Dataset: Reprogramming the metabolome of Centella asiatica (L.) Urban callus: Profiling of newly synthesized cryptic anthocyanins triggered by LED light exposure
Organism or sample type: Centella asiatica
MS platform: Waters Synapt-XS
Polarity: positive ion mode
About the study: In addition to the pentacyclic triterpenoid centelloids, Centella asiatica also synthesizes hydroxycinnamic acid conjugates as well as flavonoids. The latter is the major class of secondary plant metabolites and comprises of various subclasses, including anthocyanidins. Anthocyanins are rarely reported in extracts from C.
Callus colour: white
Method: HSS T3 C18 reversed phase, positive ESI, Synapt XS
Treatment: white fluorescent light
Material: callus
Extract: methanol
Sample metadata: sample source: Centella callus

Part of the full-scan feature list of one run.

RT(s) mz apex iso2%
614 164.060 2.2e2 -
614 585.181 6.5e2 -
614 236.114 5.8e2 -
614 261.084 3.4e2 -
614 1236.467 3.3e2 -
614 586.174 2.8e2 -
614 889.362 2.6e2 -
615 637.275 2.9e2 -
615 553.356 2.5e2 -
615 438.146 2.2e2 -
615 186.075 4.1e2 -
615 1255.414 3.3e2 29
615 280.127 2.8e2 -
615 1250.462 2.4e2 -
615 455.163 6.7e2 -
615 635.240 6.3e2 -
615 424.131 3.2e2 -
615 1255.393 3.1e2 -
615 1255.427 3.0e2 -
615 636.258 2.4e2 -
615 236.118 5.0e2 -
615 419.214 4.2e2 -
615 640.200 3.4e2 -
615 420.212 2.8e2 -
615 371.191 2.7e2 -
615 586.186 2.3e2 -
615 589.248 2.2e2 -
616 398.210 5.9e2 -
616 478.179 2.3e2 -
616 535.158 4.8e2 -
616 419.206 4.2e2 -
616 509.137 3.4e2 -
616 311.249 2.3e2 -
617 428.304 4.9e2 -
617 436.251 3.9e2 -
617 224.151 3.5e2 -
617 509.154 2.8e2 -
617 718.320 2.3e2 -
617 436.261 5.4e2 -
617 441.221 5.0e2 21
